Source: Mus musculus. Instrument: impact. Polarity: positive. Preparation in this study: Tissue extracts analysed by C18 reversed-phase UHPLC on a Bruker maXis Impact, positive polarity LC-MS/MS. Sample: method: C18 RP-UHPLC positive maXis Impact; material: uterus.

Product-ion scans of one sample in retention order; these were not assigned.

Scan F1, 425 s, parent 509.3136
Dominant (above 50% of base peak)	507.3272	509.3153
Minor (5-20%)	184.0734	367.3209
Trace (below 5%)	90.9786	506.3583	507.2229

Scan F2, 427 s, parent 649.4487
Dominant (above 50% of base peak)	184.0726	649.4507
Minor (5-20%)	185.0787
Trace (below 5%)	647.3998

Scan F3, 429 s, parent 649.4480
Dominant (above 50% of base peak)	184.0723	649.4485
Minor (5-20%)	185.0763
Trace (below 5%)	125.0009	463.3099	511.3594	646.4084	647.3962

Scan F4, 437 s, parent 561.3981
Dominant (above 50% of base peak)	561.3964
Minor (5-20%)	133.0638	184.0736
Trace (below 5%)	355.3135	425.3214

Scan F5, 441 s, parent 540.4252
Dominant (above 50% of base peak)	184.0724	340.3219
Major (20-50%)	538.3903
Minor (5-20%)	102.0910	104.1059	123.1176	124.9996	258.1131	283.2611	341.3271	366.3402	540.4293
Trace (below 5%)	185.0775	284.2660

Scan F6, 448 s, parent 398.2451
Dominant (above 50% of base peak)	398.2442
Trace (below 5%)	184.0704	396.2267

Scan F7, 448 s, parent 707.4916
Dominant (above 50% of base peak)	707.4924
Minor (5-20%)	184.0718
Trace (below 5%)	398.2496

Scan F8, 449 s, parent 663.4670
Dominant (above 50% of base peak)	663.4658
Minor (5-20%)	184.0734
Trace (below 5%)	185.0733	341.2980

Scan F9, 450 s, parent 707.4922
Dominant (above 50% of base peak)	184.0737	707.4899

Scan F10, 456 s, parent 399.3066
Dominant (above 50% of base peak)	399.3073
Trace (below 5%)	159.1139	184.0724	311.2915	339.2177	351.2696

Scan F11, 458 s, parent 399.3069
Dominant (above 50% of base peak)	399.3071
Minor (5-20%)	175.0149	311.2928
Trace (below 5%)	86.0611	143.0849	231.0785	339.2166

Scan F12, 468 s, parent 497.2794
Dominant (above 50% of base peak)	497.2800
Major (20-50%)	441.2185
Minor (5-20%)	158.9612	184.0720	322.3475	442.2221
Trace (below 5%)	226.9483

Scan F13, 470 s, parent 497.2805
Dominant (above 50% of base peak)	497.2801
Major (20-50%)	441.2166
Minor (5-20%)	184.0720	226.9508	322.3484	323.3513	340.3510	442.2238
Trace (below 5%)	341.3587	385.1523

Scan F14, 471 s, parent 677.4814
Dominant (above 50% of base peak)	184.0726	677.4819

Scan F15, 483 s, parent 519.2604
Dominant (above 50% of base peak)	519.2618
Minor (5-20%)	149.0724	363.1706
Trace (below 5%)	307.1080	364.1732	419.2240

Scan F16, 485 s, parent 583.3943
Dominant (above 50% of base peak)	583.3916
Minor (5-20%)	184.0746	519.2551
Trace (below 5%)	184.8890

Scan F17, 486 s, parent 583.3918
Dominant (above 50% of base peak)	583.3935
Minor (5-20%)	184.0722	519.2659

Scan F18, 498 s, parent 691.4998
Dominant (above 50% of base peak)	691.4964
Major (20-50%)	688.4855
Minor (5-20%)	184.0734	689.4928

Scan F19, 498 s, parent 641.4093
Dominant (above 50% of base peak)	639.3909	641.4081
Trace (below 5%)	184.0734	638.3777	638.4705

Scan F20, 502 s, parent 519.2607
Dominant (above 50% of base peak)	519.2626
Minor (5-20%)	516.3958
Trace (below 5%)	251.0445	307.1090	363.1717	517.3256	517.3947

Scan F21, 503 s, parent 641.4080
Dominant (above 50% of base peak)	641.4093
Minor (5-20%)	639.3906
Trace (below 5%)	638.3928

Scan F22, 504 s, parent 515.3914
Dominant (above 50% of base peak)	515.3921
Trace (below 5%)	307.1116	363.1723

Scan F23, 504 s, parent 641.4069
Dominant (above 50% of base peak)	641.4083
Major (20-50%)	639.3911
Trace (below 5%)	134.0606	184.0757	638.3892

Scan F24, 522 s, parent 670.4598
Dominant (above 50% of base peak)	670.4567
Minor (5-20%)	184.0717	226.9522
Trace (below 5%)	158.9626	622.0316	667.4127

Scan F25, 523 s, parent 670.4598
Dominant (above 50% of base peak)	670.4587
Trace (below 5%)	129.9845	157.1211	186.1242	226.9537

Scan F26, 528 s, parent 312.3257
Dominant (above 50% of base peak)	312.3266
Major (20-50%)	88.0755

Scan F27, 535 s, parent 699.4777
Dominant (above 50% of base peak)	699.4771
Minor (5-20%)	184.0736	226.9515	447.2966
Trace (below 5%)	158.9617	664.4532	674.1047

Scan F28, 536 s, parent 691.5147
Dominant (above 50% of base peak)	691.5140
Minor (5-20%)	688.4796	689.1208	689.4903
Trace (below 5%)	117.0927	184.0725	216.9269	353.2326	354.2351	389.2470	409.2574	563.3696	688.4137	688.7806

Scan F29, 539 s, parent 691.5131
Dominant (above 50% of base peak)	691.5107
Major (20-50%)	689.4940
Minor (5-20%)	184.0740	226.9485	353.2466	563.3742	688.4657
Trace (below 5%)	689.3792

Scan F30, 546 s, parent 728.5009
Dominant (above 50% of base peak)	728.5007
Major (20-50%)	184.0730
Minor (5-20%)	157.1037	585.4927	725.4544
Trace (below 5%)	252.8780	320.8607	341.3037

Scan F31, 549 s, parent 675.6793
Dominant (above 50% of base peak)	184.0725	338.3420
Major (20-50%)	321.3151	339.3451
Minor (5-20%)	111.1177	303.3036	322.3203
Trace (below 5%)	114.0905	184.1697	185.0763	198.1861	212.2007

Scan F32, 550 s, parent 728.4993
Dominant (above 50% of base peak)	728.5009
Major (20-50%)	184.0730
Trace (below 5%)	252.8774	331.2100	341.3041	456.8448	563.3748	585.4932	725.4548

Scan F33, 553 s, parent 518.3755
Dominant (above 50% of base peak)	361.1924	417.2563
Major (20-50%)	305.1292	362.1953	473.3174
Minor (5-20%)	418.2586	474.3244

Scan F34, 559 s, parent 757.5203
Dominant (above 50% of base peak)	184.0723
Major (20-50%)	757.5187
Trace (below 5%)	185.0746

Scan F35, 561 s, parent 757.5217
Dominant (above 50% of base peak)	184.0728	757.5210
Trace (below 5%)	146.9811	226.9502

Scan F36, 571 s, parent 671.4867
Dominant (above 50% of base peak)	671.4865
Minor (5-20%)	158.9646	184.0708	200.9531	226.9506	265.9618	335.2167	391.2444	668.7772	669.4637
Trace (below 5%)	90.9765	216.9233

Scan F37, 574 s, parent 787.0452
Dominant (above 50% of base peak)	184.0730
Major (20-50%)	787.0469
Minor (5-20%)	185.0772
Trace (below 5%)	146.9814

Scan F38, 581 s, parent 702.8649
Dominant (above 50% of base peak)	184.0730	226.9499
Minor (5-20%)	158.9641	362.9296
Trace (below 5%)	185.0751

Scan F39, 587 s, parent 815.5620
Dominant (above 50% of base peak)	184.0720	815.5620
Minor (5-20%)	185.0754	207.9947	226.9501
Trace (below 5%)	812.5214

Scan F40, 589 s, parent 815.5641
Dominant (above 50% of base peak)	184.0730	815.5650
Minor (5-20%)	125.0008	158.9619	185.0766	207.9952	226.9501
Trace (below 5%)	812.5331

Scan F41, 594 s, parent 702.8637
Dominant (above 50% of base peak)	226.9502	264.2679
Minor (5-20%)	90.9776	158.9635	184.0724	252.2677	265.2715	282.2794	294.9371	362.9248	430.9145	502.4985	520.5109	678.4569	682.5620	683.5735
Trace (below 5%)	119.0834	216.9233	283.2871	521.5126

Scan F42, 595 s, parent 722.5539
Dominant (above 50% of base peak)	722.5570
Minor (5-20%)	184.0727	216.9216	226.9506
Trace (below 5%)	158.9622	243.9431	655.4855	719.4950	719.9961

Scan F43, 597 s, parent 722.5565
Dominant (above 50% of base peak)	722.5539
Major (20-50%)	184.0729
Minor (5-20%)	226.9509
Trace (below 5%)	158.9646	216.9212	664.4698	719.4946	720.4767	720.5867

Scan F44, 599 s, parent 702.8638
Dominant (above 50% of base peak)	226.9503
Major (20-50%)	158.9638	184.0728	264.2674
Minor (5-20%)	90.9772	129.9904	265.2682	265.9642	282.2795	294.9354	362.9251	430.9126	520.5140	521.5095	700.5942
Trace (below 5%)	227.9510	682.5549

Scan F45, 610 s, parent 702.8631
Dominant (above 50% of base peak)	226.9502
Major (20-50%)	158.9639
Minor (5-20%)	90.9777	129.9871	184.0744	216.9224	265.9606	294.9414	362.9263	683.1293	699.4651
Trace (below 5%)	699.7887

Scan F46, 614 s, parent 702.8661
Dominant (above 50% of base peak)	226.9494
Minor (5-20%)	90.9773	158.9649	216.9224	265.9625	294.9394	362.9239	430.9094	699.5215	700.4994

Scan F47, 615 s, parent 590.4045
Dominant (above 50% of base peak)	590.4036
Major (20-50%)	587.5479
Minor (5-20%)	90.9737	158.9623	184.8887	216.9221	218.9228	226.9517	252.8749	320.8648	588.5493
Trace (below 5%)	80.9471	129.9906	151.9682	253.8750

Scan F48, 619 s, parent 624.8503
Dominant (above 50% of base peak)	622.0318
Major (20-50%)	226.9520
Minor (5-20%)	90.9766	158.9644	216.9227	218.9206	477.9947	540.0085	558.4866	623.0307
Trace (below 5%)	541.0109	559.4885

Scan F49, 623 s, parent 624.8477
Dominant (above 50% of base peak)	622.0317
Major (20-50%)	216.9207	226.9516
Minor (5-20%)	90.9776	158.9637	218.9236	540.0066	558.4907	623.0317
Trace (below 5%)	129.9868

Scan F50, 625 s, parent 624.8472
Dominant (above 50% of base peak)	622.0300
Major (20-50%)	226.9509
Minor (5-20%)	90.9766	158.9633	216.9220	218.9174	265.9609	540.0096	623.0330
Trace (below 5%)	558.0079

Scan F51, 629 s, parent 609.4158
Dominant (above 50% of base peak)	609.4174
Minor (5-20%)	90.9797	129.9873	200.9482	226.9504	265.9641	270.9803

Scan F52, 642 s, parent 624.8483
Dominant (above 50% of base peak)	226.9523	622.0303
Major (20-50%)	158.9637	216.9219
Minor (5-20%)	90.9773	218.9179	265.9625	352.8920	540.0031	623.0357

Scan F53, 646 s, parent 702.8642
Dominant (above 50% of base peak)	226.9506
Major (20-50%)	158.9644
Minor (5-20%)	90.9773	227.9551	265.9619	294.9364	362.9248
Trace (below 5%)	430.9118

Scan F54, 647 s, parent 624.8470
Dominant (above 50% of base peak)	226.9507	622.0290
Major (20-50%)	158.9638	216.9232
Minor (5-20%)	90.9762	129.9881	218.9185	352.8965	477.9906	540.0084	623.0344
Trace (below 5%)	80.9477

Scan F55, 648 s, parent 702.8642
Dominant (above 50% of base peak)	226.9507
Minor (5-20%)	90.9762	158.9644	362.9232	645.3721
Trace (below 5%)	227.9548	265.9613	294.9398	430.9139	678.1329

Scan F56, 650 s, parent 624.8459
Dominant (above 50% of base peak)	226.9496	622.0271
Major (20-50%)	158.9630	216.9216	560.5028
Minor (5-20%)	90.9767	129.9870	218.9200	265.9674	352.8928	540.0051	558.0127	621.9407	623.0322
Trace (below 5%)	217.9254	541.0075	561.5045

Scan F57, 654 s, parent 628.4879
Dominant (above 50% of base peak)	560.5015
Major (20-50%)	226.9513	561.5062
Minor (5-20%)	90.9760	158.9634	218.9188
Trace (below 5%)	216.9226	354.8958

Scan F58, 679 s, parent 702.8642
Dominant (above 50% of base peak)	226.9511
Major (20-50%)	158.9628
Minor (5-20%)	227.9546	294.9383	362.9248	495.2661	551.3271	607.3978	663.4573
Trace (below 5%)	90.9764	265.9604

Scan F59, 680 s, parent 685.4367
Dominant (above 50% of base peak)	685.4370
Trace (below 5%)	226.9502

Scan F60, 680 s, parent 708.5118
Dominant (above 50% of base peak)	495.2675	551.3291	607.3919	663.4544
Major (20-50%)	496.2695	552.3338	608.3957	664.4583
Minor (5-20%)	226.9523	439.2024	553.3362	609.3956	665.4575
Trace (below 5%)	265.9655	497.2691
